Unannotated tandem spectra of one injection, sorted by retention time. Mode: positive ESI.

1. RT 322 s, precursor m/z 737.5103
strong (>30%): 737.500
weak (<5%): 512.260 254.074 680.400 436.982 520.805 625.507 332.213 613.228 464.916 641.708 266.234 283.160 342.916 437.203 331.213 493.365 700.223 517.933 277.963 422.697 447.045 459.119 673.787 439.115 495.897 423.844 612.760 702.901 416.809 418.893 699.160 129.088 511.161 636.335 491.272

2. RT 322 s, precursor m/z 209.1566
strong (>30%): 179.109 91.056 194.129 135.083 202.130 135.125 184.999 77.030 127.055 180.113 136.975 195.234
medium (5-30%): 179.129 148.991

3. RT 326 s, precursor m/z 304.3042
strong (>30%): 212.237 91.053
medium (5-30%): 78.885 141.820 182.896 225.107 302.282 288.142 232.938 265.902 123.117 171.907 216.057 108.998 213.127 119.091 213.162 258.154 213.863 169.082 202.155 190.104 213.237 86.899 222.823 212.126 198.914 279.039 283.981

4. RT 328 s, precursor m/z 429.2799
strong (>30%): 193.134 150.090 219.114 109.102 194.135
medium (5-30%): 139.076 191.113 387.229 149.135 386.320 130.149 134.057 391.229 123.112 111.073 190.112 219.134 107.089 148.095 151.145 167.144 260.160 355.010 122.063 192.886 280.210 280.187 359.252 118.074 120.051 195.134 361.296 163.152 346.011 135.122 355.201

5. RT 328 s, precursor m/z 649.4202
strong (>30%): 649.411 437.201 603.398 229.099 564.341
medium (5-30%): 158.962 321.940 335.085 557.619 415.501 250.880 347.112 503.312 545.373 647.032 239.124 387.138 562.399 647.194 207.129 346.859 451.246 463.898 561.329 302.938 546.350 512.030 591.365 602.989 604.447 546.380 607.420 503.348 424.844 487.322 410.159

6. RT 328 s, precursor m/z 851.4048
strong (>30%): 437.190 409.829 438.194
medium (5-30%): 610.229 505.015 253.063 537.403 567.299 646.207 439.195 807.985 239.102 656.702 215.998 294.907 347.000 437.251 275.962 339.119 581.715 597.110 609.291 268.909 434.862 271.084 335.960 470.912 442.072 698.670 723.041 543.975 710.705 563.977 604.412 757.227 389.102

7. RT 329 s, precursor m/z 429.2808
strong (>30%): 429.276 193.133 150.093 151.150 149.133
medium (5-30%): 111.080 191.121 125.095 194.137 147.063 319.777 190.995 149.084 176.111 384.289 133.064 136.080 341.006 195.137 398.232 133.117 140.069 108.044 147.126 220.111 102.098 112.072 177.102 179.069 155.997 179.148 219.112 230.025 239.121 355.199 162.086

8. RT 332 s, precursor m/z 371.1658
strong (>30%): 270.076 254.082 284.093
medium (5-30%): 239.081 268.099 253.097 326.135 271.081 224.068 252.068 208.079 226.091 193.083 195.094 167.075 236.070 152.054 240.088 269.112 226.192 197.083 198.091 255.093 241.051 256.089 142.951 205.762 316.883 174.014 295.113 212.950 296.156 211.107 238.050 245.157 128.109

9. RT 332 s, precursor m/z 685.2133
strong (>30%): 354.094 356.098
medium (5-30%): 355.095 442.814 169.987 230.022 448.009 176.010 197.905 354.165 437.207 651.079 560.739 608.343 329.679 355.171 353.136 498.551 260.931 273.116 300.034 428.763 339.081 623.343 298.026 277.877 263.716 301.932 374.111 449.055 350.185 139.007 364.006 499.049 589.668 82.051

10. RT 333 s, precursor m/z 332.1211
strong (>30%): 154.018 212.085 168.083 258.228 212.066 95.047 162.977 127.014 93.952 213.081
medium (5-30%): 196.084 248.098 119.085 143.003 130.015 277.141 151.114 258.174 276.050 123.043 128.019 206.042 225.968 260.035 141.019 279.049 167.037 196.111 198.866 156.009 157.088 240.138 303.164 175.913 183.066 221.053

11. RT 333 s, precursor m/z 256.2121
strong (>30%): 171.106 156.084 184.116 111.004
medium (5-30%): 155.066 188.104 197.091 198.126 59.053 121.026 173.081 172.102 170.095 213.136 158.814 133.071 217.070 157.088 168.920 150.840 252.946 171.965 162.033 185.119 52.962

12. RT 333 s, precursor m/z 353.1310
strong (>30%): 203.092 158.977 174.091 215.090 175.094 169.080 256.004 144.081 160.077 205.109
medium (5-30%): 132.082 172.073 160.974 192.101 104.054 190.085 176.065 118.065 189.077 147.095 148.077 173.082 177.078 206.116 146.093 158.097 322.162 121.052 323.149 132.058 337.146 58.002 153.090 201.082 146.076 160.997

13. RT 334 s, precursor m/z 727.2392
strong (>30%): 415.192 727.239 685.428
medium (5-30%): 416.198 477.918 148.852 415.227 340.102 340.326 244.158 123.117 323.013 686.429 723.558 344.167 606.534 468.260 619.280 333.946 447.900 302.894 343.122 360.820 314.891 422.914 495.259 509.970 688.455 725.624 368.826 404.829 337.129 359.279 373.192 457.232 723.422

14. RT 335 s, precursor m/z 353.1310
strong (>30%): 158.974 118.065 189.076 104.054 203.095 119.073 160.974 121.051 160.090 132.078 105.072 116.054 117.054 115.056
medium (5-30%): 106.065 159.094 144.081 176.073 121.087 215.090 187.063 134.061 147.065 163.068 131.138 129.043 174.065 169.074 136.077 131.070 133.081 149.869 108.042 90.949 103.062 220.932

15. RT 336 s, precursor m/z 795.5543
strong (>30%): 672.351 715.702 640.408 330.818 513.991 330.887 449.186 711.502 132.989 283.971 471.794 357.414 413.266 645.025 343.883 792.976 437.215 447.820 544.798 134.940 682.707 190.951 225.147 747.462 494.821 687.109 441.082 693.488 407.223 601.120 781.300 793.542 331.847 354.055 428.116 670.727

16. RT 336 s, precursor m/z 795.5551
strong (>30%): 597.242 755.870 148.076 791.503 161.024 719.397 740.599 532.442 337.238 337.074 654.334 729.634 495.135 642.954 431.781 753.371 277.131 392.983 437.181 117.939 338.892 288.913 690.091 440.764 521.750 653.977 432.968 471.172 585.245 685.456 430.776 498.027 649.887 687.724 235.091 453.291

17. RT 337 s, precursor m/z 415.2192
strong (>30%): 133.065
medium (5-30%): 105.072 134.071 107.085 301.849 302.174 193.049 202.107 212.103 285.062 152.080 211.208 280.927 381.018 397.847 103.052 340.334 208.101 236.886 243.934 123.113 283.234 287.136 119.085 199.032 312.297 184.134 113.060 266.922 311.166 327.186 151.085 281.138 135.076 309.105 313.212

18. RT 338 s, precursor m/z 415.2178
strong (>30%): 133.066
medium (5-30%): 117.134 115.905 133.115 212.152 208.920 105.071 211.137 133.099 255.240 47.046 113.062 122.039 189.989 88.997 97.038 107.083 132.998 317.280 90.900 147.119 342.257 374.832 278.880 393.165 106.121 123.117 198.093 208.044 280.174 283.294 107.099 154.121 340.330 66.065 159.115

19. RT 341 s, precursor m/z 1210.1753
strong (>30%): 289.153 233.090
medium (5-30%): 233.099 108.049 596.770 708.082 291.147 945.001 484.266 290.148 907.667 217.082 593.832 207.049 307.149 867.597 961.435 756.106 713.346 966.335 826.680 830.197 887.163 861.125 943.981 176.024 266.068 718.554 961.854 293.089 563.930 602.033 965.995 780.644 289.759 983.954

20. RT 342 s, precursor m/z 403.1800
strong (>30%): 283.264
medium (5-30%): 284.268 222.102 121.100 285.281 195.112 182.052 304.041 239.269 118.881 148.076 151.085 284.084 305.212 124.086 224.911 273.172 148.040 249.074 147.039 163.074 379.183 280.887 285.990 300.843 251.186 283.312 285.056 283.804 196.120 279.119 337.882 234.134 286.081
weak (<5%): 123.119 178.023

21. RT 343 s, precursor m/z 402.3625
strong (>30%): 283.264 284.267
medium (5-30%): 93.030 145.100 254.163 127.899 120.103 271.927 199.110 239.118 225.974 323.213 345.900 358.167 285.267 313.135 280.147 222.131 109.067 143.072 293.123 166.094 374.307 201.092 287.257
weak (<5%): 388.839 281.815 162.885 359.252 399.337

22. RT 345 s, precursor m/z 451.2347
strong (>30%): 366.212 238.841 309.973 371.828 122.092 325.116 449.207 314.249 186.124 265.137 273.097 284.189 103.942 285.772 294.166 393.216 104.982 410.212 323.228 262.964 259.121 292.316 406.175 407.375 210.234 314.273 332.362 241.994 345.231
medium (5-30%): 211.891 332.133 332.202 380.409

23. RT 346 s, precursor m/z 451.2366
strong (>30%): 166.885 167.044 350.692 420.147 211.121 351.314 360.124 391.237 134.070 408.312 333.655 222.977 369.139 239.004 382.231 434.244 143.074 295.201 447.297 413.144 351.176
medium (5-30%): 141.070 445.817 391.131 396.245

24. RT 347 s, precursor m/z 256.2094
strong (>30%): 171.104 172.108
medium (5-30%): 184.111 70.001 188.819 185.064 204.084 214.938 174.138 161.092 198.132 163.938 168.082 192.080 138.142 185.119 131.910 173.103 97.970 99.969 126.969 132.031 176.938 189.077 211.115 212.137 230.046 134.178 156.077 186.937 154.067 129.068

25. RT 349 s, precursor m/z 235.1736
strong (>30%): 179.107
medium (5-30%): 163.077 121.064 107.052 133.067 133.106 205.123 115.056 131.088 207.046 135.085 179.836 119.083 133.035 147.085 149.095 178.092 175.786 219.139 98.975 151.810 171.136 95.049 107.091 151.109 129.073 141.025 147.051 180.113 162.063 121.116 128.063 108.090 137.061 164.071 179.148

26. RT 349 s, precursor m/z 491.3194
strong (>30%): 257.153
medium (5-30%): 258.156 218.025 220.932 307.145 420.185 403.280 383.158 246.118 275.163 185.894 164.888 254.112 420.217 275.137 330.091 425.127 339.659 489.813 128.948 223.025 291.123 265.101 401.173 455.094 105.076 148.986 250.943 178.882 427.264 460.203 264.143 289.109 437.191 211.827 419.178

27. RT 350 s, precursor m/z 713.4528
strong (>30%): 713.444 465.167
medium (5-30%): 477.296 391.190 533.687 389.193 615.571 199.094 260.896 107.964 457.066 505.141 248.104 135.081 442.144 133.090 317.351 601.300 624.755 354.141 616.599 243.132 557.972 371.138 616.075 235.183 258.135 272.154 343.200 197.975 244.136 296.153 378.823 670.546 337.107 677.061

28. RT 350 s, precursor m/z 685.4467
strong (>30%): 685.438
medium (5-30%): 458.105 133.085 191.091 421.320 461.155 383.981 383.154 189.008 415.194 676.088 311.127 378.931 614.130 97.060 250.272 354.171 595.181 661.813 271.124 431.231 469.221 638.405 158.962 324.865 336.121 426.150 437.190 683.469 676.243 249.932 426.890 465.087 617.301 404.148 463.136

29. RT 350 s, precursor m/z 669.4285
strong (>30%): 242.925 667.257 243.120 304.137 460.737 184.109 353.751 502.719 199.096 272.157 489.148 331.168 349.102 119.113 217.073 306.929 353.096 184.921 612.031 142.050 306.009 473.820 639.296 209.004 333.194 497.303 601.071 171.068 183.093 590.374 134.060 215.093 263.972 303.143 173.076 186.092

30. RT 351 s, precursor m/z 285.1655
strong (>30%): 173.036
medium (5-30%): 147.116 95.051 132.090 118.077 148.124 174.036 229.103 131.086 117.072 91.056 115.056 119.085 141.016 64.096 231.114 104.058 155.027 198.132 91.073 94.993 105.070 173.820
weak (<5%): 73.895 96.047 243.083 159.118 87.998 93.078 97.005 106.071 141.832 173.168 173.071 256.103 235.177

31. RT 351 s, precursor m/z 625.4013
strong (>30%): 351.658 406.400 244.136 340.308 214.157 357.179 317.166 303.154 186.086 339.244 418.042 157.080 375.210 514.262 117.095 271.157 287.156 404.096 225.054 339.167 521.886 622.436 170.091 199.100 327.903 403.209 158.097 171.059 449.325 178.118 200.098 227.123 243.012 243.123 286.843 307.136

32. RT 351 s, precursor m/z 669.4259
strong (>30%): 669.424 404.115 409.673
medium (5-30%): 267.049 399.238 183.096 410.168 395.485 328.260 467.090 497.294 129.990 284.868 315.952 383.174 235.167 345.039 386.336 269.122 232.080 325.091 360.178 590.510 311.113 329.083 332.174 373.265 442.215 234.113 378.107 487.415 341.087 367.253 458.782 605.050 288.064

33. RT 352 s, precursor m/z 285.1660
strong (>30%): 173.037 147.115
medium (5-30%): 95.051 229.095 132.094 174.035 148.119 105.071 198.126 212.139 131.085
weak (<5%): 96.050 112.019 161.137 117.067 185.141 146.112 91.054 115.052 148.183

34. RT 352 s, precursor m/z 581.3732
strong (>30%): 581.365
medium (5-30%): 250.173 126.900 127.034 403.197 142.060 234.225 297.079 465.229 307.141 331.166 349.036 243.118 243.145 514.479 144.033 156.065 186.103 271.150 481.301
weak (<5%): 321.163 303.143 334.871 375.201 428.804 561.353 263.103 403.109 139.073 241.083 564.767 158.067 214.119 477.153 541.190 229.100

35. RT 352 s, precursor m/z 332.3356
strong (>30%): 240.268 219.041 127.017 187.010
medium (5-30%): 332.331 109.066 119.083 121.070 151.100 141.082 149.103 243.086 136.845 262.119 91.052 315.132 245.110 146.030 165.072 271.140 220.045 275.104 94.861 175.124 187.033 92.096

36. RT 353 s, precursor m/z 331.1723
strong (>30%): 219.045 149.098 121.101 127.016 240.267 220.045 121.066 187.012
medium (5-30%): 202.926 110.073 284.888 105.069 172.119 173.110 109.063 117.117 159.082 105.035 164.120 291.167 313.191 243.075 241.265 244.145 109.015 325.130 276.111 154.987 301.137 178.945 329.191 189.036 122.072 168.841 219.868 128.145

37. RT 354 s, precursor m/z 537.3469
strong (>30%): 379.935 424.483 96.879 169.015 419.206 124.124 406.448 243.042 324.894 175.077 256.202 351.934 358.939 156.079 436.475 114.966 271.088 361.183 186.097 250.175 266.880 296.897 207.149 256.902 277.207 393.172 157.090 171.063 200.092 535.230 216.107 443.157 287.136 357.154 251.107 320.906

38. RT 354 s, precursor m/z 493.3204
strong (>30%): 493.313
medium (5-30%): 171.062 142.067 155.080 342.006 156.070 466.337 405.141 437.186 155.066 283.117 188.117 214.017 423.168 219.078 307.141 491.306 155.072 190.876 383.160 408.738 112.044 419.167 327.024 381.174 245.051 451.200 224.263 297.298 121.063 411.124 433.063 354.212 295.181 329.914 353.149

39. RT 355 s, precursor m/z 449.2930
strong (>30%): 449.287
medium (5-30%): 199.091 173.068 395.212 421.176 123.075 175.979 170.954 445.078 350.167 423.160 387.134 437.182 129.988 249.178 276.786 419.190 149.134 181.883 338.160 405.158 186.135 363.198 405.190 287.963 329.834 380.323 179.028 314.849 404.212 356.023 421.017 319.083 388.843 202.113 323.908

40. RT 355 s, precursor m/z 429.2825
strong (>30%): 383.269 193.134
medium (5-30%): 208.171 219.117 384.274 177.128 368.247 150.088 353.220 220.164 411.264 190.110 147.080 135.077 204.013 164.097 312.294 412.259 295.178 151.095 193.160 309.287 323.084 119.086 149.129 177.044 137.100 163.068 202.110 266.789 110.075 160.073 146.057 189.071 194.132 345.234

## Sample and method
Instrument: maXis
Study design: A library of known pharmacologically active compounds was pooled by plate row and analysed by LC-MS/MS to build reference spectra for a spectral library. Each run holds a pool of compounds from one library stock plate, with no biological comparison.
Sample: dose: 10 µM; run type: standard; extract: methanol
Dataset: NIH Pharmacologically Active Library
Accession: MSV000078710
